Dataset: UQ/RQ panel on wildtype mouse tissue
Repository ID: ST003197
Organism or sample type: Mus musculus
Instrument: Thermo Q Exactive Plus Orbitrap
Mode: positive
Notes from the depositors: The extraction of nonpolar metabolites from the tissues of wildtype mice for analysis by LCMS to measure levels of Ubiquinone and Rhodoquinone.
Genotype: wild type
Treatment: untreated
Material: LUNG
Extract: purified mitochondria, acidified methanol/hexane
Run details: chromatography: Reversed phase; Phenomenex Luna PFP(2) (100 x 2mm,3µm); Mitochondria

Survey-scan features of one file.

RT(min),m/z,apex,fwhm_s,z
4.31,710.488,4.3e5,2,-
4.31,666.436,3.2e5,2,-
4.31,691.029,2.2e5,10,-
4.31,619.409,2.1e5,4,-
4.31,620.436,1.7e5,28,1
4.31,720.550,1.5e5,10,-
4.32,647.422,4.6e5,4,-
4.32,639.462,7.6e4,4,-
4.33,719.548,2.8e5,10,2
4.33,682.444,1.6e5,5,-
4.33,633.492,9.8e4,13,-
4.33,614.480,8.8e4,23,-
4.34,695.444,1.8e6,2,-
4.34,712.470,1.5e6,2,1
4.34,740.500,8.8e5,2,1
4.34,748.569,3.2e5,9,2
4.36,696.473,3.5e6,2,-
4.36,724.506,2.2e6,2,1
4.36,717.413,3.8e5,4,-
4.36,806.609,2.1e5,7,2
4.36,612.609,1.1e5,19,1
4.36,721.474,9.2e4,4,-
4.36,767.518,8.3e4,3,-
4.36,614.623,7.6e4,19,-
4.36,717.546,7.4e4,2,1
4.37,679.450,7.5e6,3,1
4.37,776.233,1.5e6,2,1
4.37,701.429,1.2e6,2,1
4.37,777.590,2.5e5,8,2
4.37,835.632,1.5e5,7,2
4.38,605.372,1.2e5,2,1
4.38,655.494,7.5e4,7,-
4.38,628.508,6.4e4,4,-
4.39,631.484,8.9e4,6,-
4.40,657.511,1.3e5,5,-
4.40,652.557,1.1e5,6,1
4.40,864.652,9.4e4,8,2
4.41,656.525,9.7e4,4,-
4.42,730.555,7.5e4,10,-
4.43,682.535,1.6e5,2,1
